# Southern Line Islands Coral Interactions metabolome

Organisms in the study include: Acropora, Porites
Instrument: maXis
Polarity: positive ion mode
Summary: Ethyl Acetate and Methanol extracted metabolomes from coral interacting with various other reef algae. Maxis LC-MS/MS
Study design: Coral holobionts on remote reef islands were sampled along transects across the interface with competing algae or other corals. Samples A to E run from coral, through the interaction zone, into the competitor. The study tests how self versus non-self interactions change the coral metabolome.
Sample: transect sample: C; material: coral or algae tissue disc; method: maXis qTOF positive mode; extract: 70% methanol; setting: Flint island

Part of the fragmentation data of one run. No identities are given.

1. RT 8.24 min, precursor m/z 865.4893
| MZ | I(rel) |
| :--- | :--- |
| 553.258 | 999 |
| 554.261 | 386 |
| 555.244 | 213 |
| 403.289 | 108 |
| 510.571 | 105 |
| 404.320 | 84 |
| 123.085 | 82 |
| 376.321 | 79 |
| 326.214 | 77 |
| 375.255 | 74 |

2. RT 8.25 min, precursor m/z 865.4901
| MZ | I(rel) |
| :--- | :--- |
| 553.254 | 999 |
| 554.261 | 283 |
| 421.250 | 159 |
| 555.264 | 130 |
| 551.271 | 126 |
| 181.095 | 122 |
| 290.147 | 110 |
| 347.222 | 110 |
| 291.226 | 108 |
| 424.895 | 108 |

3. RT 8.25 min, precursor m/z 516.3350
| MZ | I(rel) |
| :--- | :--- |
| 248.129 | 999 |
| 516.329 | 690 |
| 235.130 | 579 |
| 266.140 | 552 |
| 514.367 | 486 |
| 455.259 | 453 |
| 207.059 | 394 |
| 258.142 | 368 |
| 353.140 | 342 |
| 123.041 | 322 |

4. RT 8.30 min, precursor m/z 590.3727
| MZ | I(rel) |
| :--- | :--- |
| 590.364 | 999 |
| 277.145 | 509 |
| 278.196 | 502 |
| 531.348 | 375 |
| 248.127 | 333 |
| 277.174 | 333 |
| 336.214 | 333 |
| 310.192 | 327 |
| 280.160 | 309 |
| 165.087 | 291 |

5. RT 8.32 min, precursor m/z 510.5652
| MZ | I(rel) |
| :--- | :--- |
| 510.560 | 999 |
| 492.549 | 116 |
| 282.318 | 107 |
| 508.338 | 90 |
| 507.320 | 75 |
| 255.285 | 59 |
| 245.925 | 58 |
| 304.189 | 56 |
| 255.307 | 52 |
| 258.275 | 50 |

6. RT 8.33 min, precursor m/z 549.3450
| MZ | I(rel) |
| :--- | :--- |
| 377.195 | 999 |
| 276.162 | 894 |
| 235.132 | 841 |
| 437.215 | 810 |
| 489.319 | 789 |
| 378.233 | 726 |
| 277.165 | 715 |
| 275.164 | 662 |
| 547.343 | 631 |
| 364.180 | 620 |

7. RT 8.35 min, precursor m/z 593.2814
| MZ | I(rel) |
| :--- | :--- |
| 593.277 | 999 |
| 591.355 | 660 |
| 591.349 | 522 |
| 530.346 | 511 |
| 280.150 | 472 |
| 590.370 | 422 |
| 134.048 | 350 |
| 411.273 | 350 |
| 251.127 | 300 |
| 243.133 | 294 |

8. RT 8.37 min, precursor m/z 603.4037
| MZ | I(rel) |
| :--- | :--- |
| 521.391 | 999 |
| 409.272 | 867 |
| 274.139 | 834 |
| 543.377 | 812 |
| 130.161 | 703 |
| 361.216 | 703 |
| 543.358 | 692 |
| 292.157 | 670 |
| 437.344 | 670 |
| 305.144 | 658 |

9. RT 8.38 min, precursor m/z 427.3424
| MZ | I(rel) |
| :--- | :--- |
| 427.341 | 999 |
| 318.165 | 341 |
| 109.065 | 174 |
| 223.120 | 174 |
| 295.200 | 161 |
| 305.068 | 159 |
| 173.062 | 155 |
| 339.166 | 155 |
| 254.135 | 147 |
| 108.084 | 144 |

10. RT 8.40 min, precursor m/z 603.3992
| MZ | I(rel) |
| :--- | :--- |
| 542.333 | 999 |
| 246.149 | 919 |
| 274.150 | 828 |
| 370.189 | 806 |
| 345.204 | 692 |
| 354.199 | 658 |
| 543.383 | 658 |
| 458.412 | 647 |
| 230.171 | 601 |
| 297.112 | 579 |

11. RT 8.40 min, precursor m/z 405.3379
| MZ | I(rel) |
| :--- | :--- |
| 403.320 | 999 |
| 250.183 | 906 |
| 176.109 | 713 |
| 150.090 | 596 |
| 178.123 | 519 |
| 207.094 | 418 |
| 265.164 | 410 |
| 281.216 | 410 |
| 363.231 | 410 |
| 125.005 | 380 |

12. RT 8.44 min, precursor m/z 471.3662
| MZ | I(rel) |
| :--- | :--- |
| 471.364 | 999 |
| 235.122 | 118 |
| 245.130 | 108 |
| 251.051 | 104 |
| 267.180 | 102 |
| 347.166 | 100 |
| 261.151 | 97 |
| 411.237 | 93 |
| 385.319 | 91 |
| 398.303 | 91 |

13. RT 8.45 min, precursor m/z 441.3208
| MZ | I(rel) |
| :--- | :--- |
| 109.067 | 999 |
| 181.050 | 816 |
| 229.123 | 489 |
| 135.043 | 401 |
| 163.073 | 387 |
| 169.095 | 353 |
| 331.206 | 340 |
| 163.106 | 333 |
| 207.169 | 333 |
| 232.210 | 326 |

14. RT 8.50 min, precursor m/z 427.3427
| MZ | I(rel) |
| :--- | :--- |
| 318.165 | 999 |
| 222.111 | 424 |
| 176.105 | 263 |
| 150.129 | 257 |
| 194.115 | 257 |
| 168.110 | 225 |
| 319.176 | 193 |
| 332.135 | 164 |
| 167.072 | 161 |
| 171.091 | 161 |

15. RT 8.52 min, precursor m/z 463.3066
| MZ | I(rel) |
| :--- | :--- |
| 463.302 | 999 |
| 351.175 | 501 |
| 461.359 | 415 |
| 163.108 | 317 |
| 191.110 | 300 |
| 250.145 | 300 |
| 127.044 | 284 |
| 461.312 | 275 |
| 461.242 | 263 |
| 173.091 | 247 |

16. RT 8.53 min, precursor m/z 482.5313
| MZ | I(rel) |
| :--- | :--- |
| 482.533 | 999 |
| 480.507 | 217 |
| 254.285 | 150 |
| 282.318 | 142 |
| 464.513 | 138 |
| 371.223 | 115 |
| 258.277 | 109 |
| 152.079 | 105 |
| 197.093 | 104 |
| 338.290 | 102 |

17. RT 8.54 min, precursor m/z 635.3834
| MZ | I(rel) |
| :--- | :--- |
| 635.374 | 999 |
| 633.334 | 564 |
| 575.349 | 430 |
| 633.431 | 385 |
| 632.418 | 365 |
| 460.278 | 345 |
| 165.135 | 325 |
| 219.780 | 300 |
| 576.424 | 300 |
| 172.126 | 295 |

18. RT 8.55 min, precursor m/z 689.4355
| MZ | I(rel) |
| :--- | :--- |
| 389.241 | 999 |
| 362.306 | 959 |
| 305.131 | 946 |
| 640.497 | 786 |
| 564.392 | 773 |
| 355.114 | 759 |
| 149.134 | 733 |
| 320.238 | 733 |
| 249.816 | 719 |
| 101.070 | 679 |

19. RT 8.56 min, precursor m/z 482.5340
| MZ | I(rel) |
| :--- | :--- |
| 482.531 | 999 |
| 254.285 | 198 |
| 371.228 | 155 |
| 464.516 | 147 |
| 114.145 | 145 |
| 135.115 | 139 |
| 465.517 | 135 |
| 357.142 | 123 |
| 176.832 | 108 |
| 203.113 | 104 |

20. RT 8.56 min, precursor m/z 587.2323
| MZ | I(rel) |
| :--- | :--- |
| 587.230 | 999 |
| 543.238 | 228 |
| 421.254 | 208 |
| 511.224 | 154 |
| 585.385 | 127 |
| 345.248 | 107 |
| 511.196 | 103 |
| 585.394 | 101 |
| 298.701 | 99 |
| 290.215 | 97 |

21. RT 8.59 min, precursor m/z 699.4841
| MZ | I(rel) |
| :--- | :--- |
| 699.474 | 999 |
| 360.244 | 621 |
| 244.169 | 616 |
| 349.194 | 453 |
| 281.967 | 436 |
| 400.682 | 407 |
| 696.446 | 383 |
| 390.273 | 349 |
| 447.660 | 343 |
| 383.282 | 331 |

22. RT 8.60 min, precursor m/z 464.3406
| MZ | I(rel) |
| :--- | :--- |
| 464.343 | 999 |
| 250.148 | 846 |
| 190.120 | 810 |
| 251.143 | 792 |
| 462.354 | 693 |
| 351.177 | 657 |
| 179.142 | 576 |
| 307.255 | 558 |
| 208.185 | 549 |
| 218.133 | 459 |

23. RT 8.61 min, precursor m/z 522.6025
| MZ | I(rel) |
| :--- | :--- |
| 522.598 | 999 |
| 519.400 | 149 |
| 162.146 | 119 |
| 123.120 | 108 |
| 282.321 | 108 |
| 281.035 | 104 |
| 363.284 | 104 |
| 144.078 | 97 |
| 253.150 | 97 |
| 166.096 | 95 |

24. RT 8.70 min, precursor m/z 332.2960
| MZ | I(rel) |
| :--- | :--- |
| 121.100 | 999 |
| 149.102 | 999 |
| 122.056 | 937 |
| 295.118 | 937 |
| 184.007 | 916 |
| 241.154 | 812 |
| 236.106 | 791 |
| 279.147 | 749 |
| 286.093 | 749 |
| 123.076 | 708 |

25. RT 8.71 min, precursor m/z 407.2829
| MZ | I(rel) |
| :--- | :--- |
| 295.150 | 999 |
| 235.131 | 639 |
| 178.176 | 491 |
| 305.255 | 482 |
| 184.077 | 473 |
| 137.100 | 464 |
| 125.060 | 456 |
| 309.071 | 447 |
| 107.087 | 430 |
| 161.086 | 430 |

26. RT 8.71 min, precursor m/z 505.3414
| MZ | I(rel) |
| :--- | :--- |
| 503.360 | 999 |
| 503.399 | 618 |
| 376.331 | 450 |
| 391.323 | 410 |
| 121.044 | 381 |
| 503.308 | 352 |
| 179.118 | 306 |
| 136.121 | 300 |
| 235.101 | 300 |
| 313.063 | 300 |

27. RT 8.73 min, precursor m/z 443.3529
| MZ | I(rel) |
| :--- | :--- |
| 443.349 | 999 |
| 441.349 | 590 |
| 401.253 | 198 |
| 135.119 | 177 |
| 163.078 | 177 |
| 205.026 | 177 |
| 387.200 | 177 |
| 111.118 | 160 |
| 253.140 | 160 |
| 399.231 | 157 |

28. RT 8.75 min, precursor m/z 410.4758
| MZ | I(rel) |
| :--- | :--- |
| 410.471 | 999 |
| 214.253 | 132 |
| 143.021 | 87 |
| 221.188 | 64 |
| 254.142 | 62 |
| 369.249 | 62 |
| 349.272 | 59 |
| 351.213 | 59 |
| 393.223 | 57 |
| 359.180 | 54 |

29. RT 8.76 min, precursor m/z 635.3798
| MZ | I(rel) |
| :--- | :--- |
| 635.375 | 999 |
| 632.415 | 338 |
| 251.089 | 323 |
| 325.179 | 242 |
| 226.952 | 220 |
| 145.063 | 206 |
| 182.049 | 195 |
| 211.107 | 195 |
| 251.127 | 187 |
| 587.319 | 187 |

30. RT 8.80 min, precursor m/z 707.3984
| MZ | I(rel) |
| :--- | :--- |
| 707.395 | 999 |
| 346.161 | 359 |
| 108.083 | 326 |
| 185.118 | 298 |
| 489.303 | 298 |
| 265.145 | 286 |
| 540.858 | 275 |
| 319.149 | 264 |
| 373.130 | 264 |
| 375.247 | 258 |

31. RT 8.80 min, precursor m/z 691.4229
| MZ | I(rel) |
| :--- | :--- |
| 691.416 | 999 |
| 358.307 | 919 |
| 401.296 | 500 |
| 279.124 | 466 |
| 618.843 | 373 |
| 410.476 | 366 |
| 359.161 | 360 |
| 115.078 | 353 |
| 577.091 | 326 |
| 449.237 | 320 |

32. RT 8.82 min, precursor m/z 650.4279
| MZ | I(rel) |
| :--- | :--- |
| 590.408 | 999 |
| 317.129 | 541 |
| 107.969 | 433 |
| 266.124 | 433 |
| 305.170 | 426 |
| 300.182 | 414 |
| 308.890 | 363 |
| 648.440 | 363 |
| 513.347 | 356 |
| 430.227 | 331 |

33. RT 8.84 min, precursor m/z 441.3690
| MZ | I(rel) |
| :--- | :--- |
| 197.088 | 999 |
| 94.016 | 830 |
| 121.102 | 714 |
| 191.179 | 675 |
| 207.080 | 649 |
| 359.252 | 610 |
| 179.147 | 597 |
| 287.232 | 584 |
| 323.219 | 584 |
| 374.303 | 584 |

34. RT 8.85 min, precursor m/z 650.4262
| MZ | I(rel) |
| :--- | :--- |
| 590.400 | 999 |
| 569.417 | 763 |
| 581.359 | 735 |
| 568.422 | 603 |
| 647.456 | 575 |
| 283.085 | 556 |
| 421.307 | 528 |
| 319.201 | 509 |
| 591.410 | 509 |
| 585.869 | 471 |

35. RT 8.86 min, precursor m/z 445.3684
| MZ | I(rel) |
| :--- | :--- |
| 445.369 | 999 |
| 443.348 | 278 |
| 297.029 | 209 |
| 279.129 | 186 |
| 107.047 | 163 |
| 332.292 | 163 |
| 121.071 | 157 |
| 147.116 | 153 |
| 269.120 | 150 |
| 111.045 | 147 |

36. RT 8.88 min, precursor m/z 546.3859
| MZ | I(rel) |
| :--- | :--- |
| 225.076 | 999 |
| 489.316 | 751 |
| 377.192 | 381 |
| 437.210 | 359 |
| 207.064 | 333 |
| 179.069 | 319 |
| 544.380 | 230 |
| 243.090 | 213 |
| 543.445 | 182 |
| 490.322 | 171 |

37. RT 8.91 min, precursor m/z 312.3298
| MZ | I(rel) |
| :--- | :--- |
| 312.328 | 999 |
| 116.071 | 355 |
| 156.094 | 355 |
| 135.115 | 335 |
| 255.009 | 329 |
| 125.062 | 322 |
| 123.083 | 309 |
| 183.063 | 295 |
| 210.125 | 295 |
| 137.058 | 288 |

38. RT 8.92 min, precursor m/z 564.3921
| MZ | I(rel) |
| :--- | :--- |
| 226.952 | 999 |
| 504.358 | 518 |
| 482.388 | 433 |
| 505.370 | 361 |
| 217.113 | 355 |
| 125.069 | 349 |
| 371.256 | 349 |
| 360.974 | 337 |
| 392.239 | 325 |
| 194.093 | 319 |

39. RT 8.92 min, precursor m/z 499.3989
| MZ | I(rel) |
| :--- | :--- |
| 499.401 | 999 |
| 226.951 | 631 |
| 497.341 | 473 |
| 496.276 | 408 |
| 496.833 | 368 |
| 368.332 | 335 |
| 158.965 | 322 |
| 374.997 | 322 |
| 413.391 | 322 |
| 361.227 | 296 |

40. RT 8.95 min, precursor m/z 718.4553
| MZ | I(rel) |
| :--- | :--- |
| 718.447 | 999 |
| 158.964 | 344 |
| 715.466 | 298 |
| 716.439 | 280 |
| 403.318 | 257 |
| 117.090 | 252 |
| 716.494 | 243 |
| 715.563 | 238 |
| 427.313 | 234 |
| 463.289 | 234 |

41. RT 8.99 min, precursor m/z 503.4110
| MZ | I(rel) |
| :--- | :--- |
| 501.396 | 999 |
| 137.058 | 592 |
| 500.392 | 455 |
| 123.045 | 359 |
| 393.219 | 347 |
| 158.981 | 323 |
| 482.476 | 323 |
| 173.096 | 317 |
| 436.396 | 311 |
| 486.278 | 311 |

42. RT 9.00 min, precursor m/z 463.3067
| MZ | I(rel) |
| :--- | :--- |
| 463.301 | 999 |
| 293.169 | 214 |
| 158.966 | 195 |
| 351.173 | 190 |
| 292.688 | 120 |
| 373.350 | 116 |
| 205.089 | 113 |
| 133.841 | 111 |
| 135.122 | 111 |
| 407.237 | 109 |

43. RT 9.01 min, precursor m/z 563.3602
| MZ | I(rel) |
| :--- | :--- |
| 563.353 | 999 |
| 197.082 | 529 |
| 179.069 | 428 |
| 561.396 | 363 |
| 503.334 | 347 |
| 561.344 | 190 |
| 561.454 | 174 |
| 391.213 | 170 |
| 560.392 | 164 |
| 451.231 | 157 |

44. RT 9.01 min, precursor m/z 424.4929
| MZ | I(rel) |
| :--- | :--- |
| 424.488 | 999 |
| 123.116 | 318 |
| 190.181 | 162 |
| 109.101 | 159 |
| 91.058 | 156 |
| 229.269 | 156 |
| 181.073 | 153 |
| 220.934 | 153 |
| 107.089 | 150 |
| 119.085 | 150 |

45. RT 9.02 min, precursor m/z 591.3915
| MZ | I(rel) |
| :--- | :--- |
| 591.386 | 999 |
| 589.423 | 242 |
| 571.534 | 220 |
| 531.367 | 212 |
| 449.262 | 205 |
| 221.145 | 201 |
| 244.955 | 194 |
| 365.305 | 190 |
| 156.064 | 186 |
| 190.945 | 186 |

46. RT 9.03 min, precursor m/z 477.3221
| MZ | I(rel) |
| :--- | :--- |
| 477.320 | 999 |
| 365.193 | 441 |
| 153.054 | 394 |
| 366.199 | 180 |
| 116.058 | 146 |
| 196.108 | 136 |
| 305.173 | 106 |
| 413.318 | 104 |
| 171.066 | 86 |
| 475.341 | 83 |

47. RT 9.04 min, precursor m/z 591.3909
| MZ | I(rel) |
| :--- | :--- |
| 591.387 | 999 |
| 479.261 | 403 |
| 479.251 | 367 |
| 478.249 | 350 |
| 589.428 | 286 |
| 531.410 | 274 |
| 419.236 | 270 |
| 589.231 | 266 |
| 463.347 | 250 |
| 589.331 | 250 |

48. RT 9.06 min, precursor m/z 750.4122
| MZ | I(rel) |
| :--- | :--- |
| 709.381 | 999 |
| 711.377 | 509 |
| 710.390 | 500 |
| 712.390 | 274 |
| 748.498 | 169 |
| 477.316 | 140 |
| 746.475 | 129 |
| 249.147 | 125 |
| 481.297 | 102 |
| 101.070 | 98 |

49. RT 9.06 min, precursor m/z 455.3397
| MZ | I(rel) |
| :--- | :--- |
| 153.055 | 999 |
| 109.101 | 187 |
| 169.028 | 155 |
| 121.099 | 150 |
| 172.066 | 134 |
| 111.124 | 106 |
| 110.111 | 104 |
| 335.233 | 95 |
| 255.206 | 87 |
| 191.143 | 85 |

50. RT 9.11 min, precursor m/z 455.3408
| MZ | I(rel) |
| :--- | :--- |
| 153.055 | 999 |
| 125.058 | 250 |
| 154.058 | 202 |
| 171.066 | 134 |
| 399.202 | 77 |
| 136.053 | 76 |
| 309.135 | 73 |
| 111.041 | 68 |
| 175.076 | 68 |
| 127.076 | 64 |

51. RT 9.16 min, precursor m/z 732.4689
| MZ | I(rel) |
| :--- | :--- |
| 732.462 | 999 |
| 730.459 | 643 |
| 477.317 | 507 |
| 184.069 | 288 |
| 730.584 | 227 |
| 278.186 | 216 |
| 405.249 | 193 |
| 729.560 | 193 |
| 253.130 | 185 |
| 277.142 | 182 |

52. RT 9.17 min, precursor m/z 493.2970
| MZ | I(rel) |
| :--- | :--- |
| 431.231 | 999 |
| 181.084 | 886 |
| 120.085 | 844 |
| 219.214 | 844 |
| 167.108 | 802 |
| 125.129 | 689 |
| 418.257 | 676 |
| 131.080 | 661 |
| 134.985 | 661 |
| 151.072 | 661 |

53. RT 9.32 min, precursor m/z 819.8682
| MZ | I(rel) |
| :--- | :--- |
| 482.528 | 999 |
| 483.532 | 356 |
| 486.355 | 246 |
| 391.282 | 132 |
| 451.377 | 95 |
| 480.513 | 95 |
| 484.534 | 91 |
| 487.360 | 42 |

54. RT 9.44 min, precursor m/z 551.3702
| MZ | I(rel) |
| :--- | :--- |
| 509.314 | 999 |
| 284.292 | 694 |
| 549.448 | 584 |
| 476.293 | 454 |
| 510.304 | 454 |
| 549.402 | 428 |
| 549.329 | 402 |
| 549.363 | 396 |
| 155.104 | 376 |
| 197.075 | 344 |

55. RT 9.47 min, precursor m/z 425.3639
| MZ | I(rel) |
| :--- | :--- |
| 425.360 | 999 |
| 126.968 | 115 |
| 163.162 | 103 |
| 147.118 | 91 |
| 113.057 | 89 |
| 123.047 | 87 |
| 360.241 | 87 |
| 186.227 | 86 |
| 95.082 | 82 |
| 221.130 | 80 |

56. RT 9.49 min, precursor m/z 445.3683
| MZ | I(rel) |
| :--- | :--- |
| 285.191 | 999 |
| 135.082 | 876 |
| 165.053 | 830 |
| 234.192 | 784 |
| 277.178 | 753 |
| 387.207 | 753 |
| 208.216 | 722 |
| 176.068 | 707 |
| 259.253 | 707 |
| 303.231 | 707 |

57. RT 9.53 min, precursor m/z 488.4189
| MZ | I(rel) |
| :--- | :--- |
| 488.414 | 999 |
| 486.393 | 146 |
| 485.406 | 141 |
| 401.330 | 128 |
| 242.280 | 117 |
| 209.018 | 112 |
| 431.377 | 112 |
| 485.346 | 112 |
| 137.133 | 106 |
| 216.930 | 106 |

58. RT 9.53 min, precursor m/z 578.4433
| MZ | I(rel) |
| :--- | :--- |
| 578.437 | 999 |
| 575.482 | 187 |
| 576.457 | 166 |
| 254.282 | 153 |
| 171.099 | 148 |
| 576.388 | 139 |
| 185.116 | 132 |
| 174.080 | 130 |
| 245.080 | 130 |
| 179.070 | 120 |

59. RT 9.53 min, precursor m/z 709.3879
| MZ | I(rel) |
| :--- | :--- |
| 707.468 | 999 |
| 226.949 | 754 |
| 707.394 | 683 |
| 175.129 | 596 |
| 147.118 | 570 |
| 549.340 | 561 |
| 637.489 | 508 |
| 503.238 | 464 |
| 671.391 | 464 |
| 359.184 | 456 |

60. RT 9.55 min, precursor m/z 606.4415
| MZ | I(rel) |
| :--- | :--- |
| 322.164 | 999 |
| 604.486 | 406 |
| 304.150 | 351 |
| 435.296 | 339 |
| 276.161 | 332 |
| 434.289 | 300 |
| 603.478 | 275 |
| 226.955 | 251 |
| 217.123 | 235 |
| 323.167 | 219 |
